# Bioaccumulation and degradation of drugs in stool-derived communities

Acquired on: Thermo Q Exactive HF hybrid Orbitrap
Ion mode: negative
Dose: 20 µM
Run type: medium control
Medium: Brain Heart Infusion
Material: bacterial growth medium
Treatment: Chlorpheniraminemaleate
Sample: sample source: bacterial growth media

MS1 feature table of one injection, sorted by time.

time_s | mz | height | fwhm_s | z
32 | 163.039 | 5.1e5 | 2 | -
32 | 259.192 | 4.2e5 | 2 | -
32 | 159.066 | 4.2e5 | 3 | -
32 | 230.082 | 3.9e5 | 2 | -
32 | 199.058 | 3.8e5 | 2 | -
32 | 177.040 | 3.8e5 | 5 | -
32 | 391.034 | 3.7e5 | 2 | -
32 | 152.035 | 3.6e5 | 2 | -
32 | 224.093 | 3.5e5 | 3 | -
32 | 214.072 | 3.3e5 | 6 | -
32 | 230.996 | 3.1e5 | 3 | -
32 | 178.050 | 2.8e5 | 5 | -
32 | 273.125 | 2.7e5 | 5 | -
32 | 143.034 | 2.7e5 | 4 | -
32 | 388.225 | 2.3e5 | 2 | -
32 | 297.145 | 2.2e5 | 4 | -
32 | 253.003 | 2.0e5 | 2 | -
32 | 302.140 | 1.9e5 | 4 | -
32 | 289.156 | 1.8e5 | 8 | -
32 | 241.119 | 1.7e5 | 5 | -
32 | 232.101 | 1.6e5 | 4 | -
32 | 396.214 | 1.6e5 | 2 | -
32 | 199.097 | 1.5e5 | 2 | -
32 | 139.039 | 1.4e5 | 3 | -
32 | 423.084 | 1.3e5 | 2 | -
32 | 325.185 | 1.3e5 | 3 | -
32 | 322.177 | 1.2e5 | 5 | -
33 | 167.046 | 1.5e6 | 2 | -
33 | 238.108 | 8.7e5 | 5 | -
33 | 139.003 | 5.1e5 | 2 | -
33 | 110.024 | 4.5e5 | 2 | -
33 | 93.034 | 4.5e5 | 4 | -
33 | 283.130 | 4.1e5 | 2 | -
33 | 512.148 | 2.9e5 | 2 | -
33 | 292.119 | 2.2e5 | 2 | -
33 | 340.224 | 2.0e5 | 2 | -
33 | 241.156 | 1.9e5 | 7 | -
33 | 182.045 | 1.4e5 | 3 | -
33 | 203.129 | 1.3e5 | 2 | -
33 | 188.897 | 4.7e5 | 2 | -
